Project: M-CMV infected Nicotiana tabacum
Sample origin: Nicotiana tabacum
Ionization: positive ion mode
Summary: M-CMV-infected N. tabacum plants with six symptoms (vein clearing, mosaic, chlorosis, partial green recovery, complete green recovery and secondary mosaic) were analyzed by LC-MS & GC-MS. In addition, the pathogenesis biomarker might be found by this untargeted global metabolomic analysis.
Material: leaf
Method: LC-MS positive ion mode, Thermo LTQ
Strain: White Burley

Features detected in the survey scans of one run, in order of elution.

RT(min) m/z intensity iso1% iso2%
2.41 282.2 1.1e4 - -
2.42 340.3 4.1e4 25 -
2.42 502.1 3.7e4 30 11
2.42 353.2 2.0e4 - -
2.42 524.4 1.1e4 27 -
2.42 385.3 1.2e4 - -
2.43 389.6 4.1e4 - -
2.43 351.2 1.6e4 - -
2.44 583.7 5.3e4 - -
2.44 182.1 3.1e4 - -
2.44 334.8 1.2e4 - -
2.44 276.3 1.2e4 - -
2.45 568.5 1.3e4 - -
2.45 325.0 1.2e4 - -
2.46 374.1 4.9e4 26 -
2.46 379.3 2.0e4 - -
2.46 172.1 1.9e4 - -
2.46 189.1 1.8e4 - -
2.46 141.1 1.0e4 - -
2.47 564.5 6.4e4 30 8
2.47 310.3 3.3e4 - -
2.47 272.3 2.5e4 26 -
2.47 362.3 1.5e4 - -
2.47 359.4 1.5e4 - -
2.48 216.1 2.0e4 - -
2.48 403.3 1.5e4 - -
2.48 333.2 1.2e4 - -
2.48 355.2 1.2e4 - -
2.48 92.1 1.1e4 - -
2.48 262.3 2.4e4 - -
2.48 85.0 2.2e4 - -
2.48 519.1 1.7e4 - -
2.48 104.0 1.5e4 - -
2.48 160.1 1.4e4 - -
2.48 330.3 1.3e4 - -
2.49 496.4 2.1e4 - -
2.49 604.1 1.8e4 - -
2.49 416.4 1.7e4 40 21
2.49 497.5 1.2e4 28 -
2.49 536.2 1.2e4 - -
2.50 295.1 5.1e4 - -
2.50 292.4 3.6e4 17 -
2.50 234.1 2.5e4 - -
2.50 294.5 1.7e4 - -
2.50 239.2 1.3e4 - -
2.51 244.2 1.3e4 - -
2.52 405.3 2.1e4 - -
2.52 227.2 4.8e4 - -
2.52 392.1 4.5e4 31 -
2.53 303.5 2.8e4 - -
2.53 276.1 1.5e4 - -
2.53 286.3 1.4e4 - -
2.53 850.8 1.1e4 59 20
2.53 370.1 1.1e4 - -
2.54 356.2 2.4e4 - -
2.54 285.2 2.2e4 - -
2.54 258.3 2.0e4 - -
2.54 359.3 3.9e4 - -
2.54 413.2 2.9e4 33 22
2.54 314.2 1.4e4 - -
2.55 578.6 1.3e4 24 -
2.55 540.4 1.1e4 - -
2.56 290.7 2.2e4 - -
2.56 353.2 1.4e4 - -
2.56 667.9 1.2e4 - -
2.57 232.1 2.4e4 - -
2.58 84.0 2.6e4 - -
2.58 564.6 2.0e4 - -
2.58 312.2 1.5e4 - -
2.58 637.7 1.0e4 - -
2.58 584.4 1.0e4 - -
2.58 484.0 3.0e4 - -
2.59 344.3 1.3e4 - -
2.59 726.3 1.2e4 - -
2.61 252.1 2.4e4 - -
2.61 303.4 1.4e4 - -
2.61 265.2 1.0e4 - -
2.62 199.0 5.4e4 - -
2.62 179.2 3.5e4 - -
2.62 227.2 3.4e4 - -
2.62 219.1 2.8e4 - -
2.62 221.1 2.5e4 - -
2.62 725.3 2.3e4 - -
2.62 214.2 1.8e4 - -
2.62 373.4 1.5e4 - -
2.62 251.1 1.3e4 - -
2.62 229.2 1.3e4 - -
2.62 249.1 1.2e4 - -
2.62 726.7 1.2e4 - -
2.62 253.2 1.1e4 - -
2.62 257.2 1.0e4 - -
2.63 794.9 4.2e4 - -
2.63 461.3 3.8e4 29 -
2.63 225.2 2.8e4 - -
2.63 456.3 2.0e4 - -
2.63 237.2 2.0e4 - -
2.63 493.3 1.5e4 - -
2.63 450.3 1.4e4 - -
2.63 470.2 1.1e4 - -
2.63 469.3 1.0e4 - -
2.63 183.1 3.5e4 - -
2.63 290.4 2.2e4 - -
2.63 289.2 2.1e4 - -
2.63 248.1 1.1e4 - -
2.64 360.1 6.2e4 32 -
2.64 358.3 3.6e4 - -
2.64 338.0 1.8e4 - -
2.64 220.1 1.4e4 - -
2.64 427.2 1.4e4 - -
2.64 336.2 1.2e4 - -
2.64 365.3 1.2e4 - -
2.64 426.3 1.2e4 - -
2.65 254.1 4.9e4 20 -
2.65 190.1 4.3e4 - -
2.65 300.1 2.8e4 - -
2.65 363.3 2.8e4 - -
2.65 352.3 2.0e4 - -
2.65 573.8 1.8e4 - -
2.65 259.1 1.6e4 - -
2.65 400.8 1.5e4 - -
2.65 412.1 1.4e4 - -
2.65 435.4 1.4e4 - -
2.65 421.2 1.3e4 - -
2.65 388.2 1.1e4 - -
2.65 375.1 6.1e4 - -
2.65 353.1 5.5e4 25 -
2.65 439.4 4.3e4 - -
2.65 167.1 3.7e4 - -
2.65 374.3 3.2e4 - -
2.65 590.4 2.3e4 - -
2.65 589.5 1.3e4 - -
2.65 577.2 1.3e4 - -
2.66 381.3 4.2e4 22 -
2.66 434.1 2.7e4 - -
2.66 501.4 2.3e4 34 -
2.66 597.1 2.2e4 56 -
2.66 575.1 2.1e4 - -
2.66 316.1 1.7e4 - -
2.66 613.3 1.4e4 57 -
2.66 107.0 1.2e4 - -
2.66 461.8 1.1e4 - -
2.67 454.0 4.4e4 40 -
2.67 591.3 4.2e4 - -
2.67 216.2 3.9e4 - -
2.67 258.0 3.5e4 - -
2.67 628.4 3.2e4 28 -
2.67 413.1 3.2e4 28 -
2.67 110.1 3.0e4 - -
2.67 82.8 2.5e4 - -
2.67 507.2 1.6e4 - -
2.67 458.3 1.4e4 - -
2.67 545.0 1.2e4 - -
2.67 600.7 1.1e4 - -
2.67 609.2 4.2e4 29 -
2.67 622.2 3.6e4 - -
2.67 605.4 2.9e4 - -
2.67 608.3 2.0e4 - -
2.67 611.2 1.9e4 - -
2.67 384.4 1.9e4 - -
2.67 834.3 1.7e4 - -
2.67 433.3 1.5e4 - -
2.67 621.0 1.4e4 - -
2.67 522.9 1.2e4 - -
2.67 604.3 1.2e4 - -
2.68 499.1 5.8e4 15 -
2.68 386.1 5.2e4 23 -
2.68 333.0 4.8e4 - -
2.68 333.5 2.9e4 - -
2.68 453.4 2.2e4 - -
2.68 422.2 2.1e4 - -
2.68 596.4 2.1e4 - -
2.68 245.2 2.0e4 - -
2.68 319.1 1.5e4 - -
2.68 423.3 1.4e4 - -
2.68 452.4 1.4e4 - -
2.68 385.3 1.3e4 - -
2.68 567.6 1.2e4 48 -
2.68 257.2 1.2e4 - -
2.69 150.1 4.4e4 - -
2.69 357.5 3.6e4 - -
2.69 302.2 2.4e4 - -
2.69 271.3 1.6e4 - -
2.69 357.3 5.5e4 - -
2.69 347.3 5.0e4 - -
2.69 152.1 3.3e4 - -
2.69 212.2 2.9e4 - -
2.69 358.1 2.8e4 - -
2.69 348.3 2.7e4 - -
2.69 266.2 1.3e4 - -
2.69 227.2 1.0e4 - -
2.70 174.1 4.2e4 19 27
2.70 162.1 1.5e4 - -
2.70 707.5 1.3e4 - -
2.71 407.3 1.9e4 29 -
2.71 213.1 1.1e4 - -
2.72 448.1 1.4e4 - -
2.72 295.3 1.3e4 - -
2.73 414.3 2.6e4 - -
2.73 419.3 2.5e4 - -
2.73 210.1 2.2e4 - -
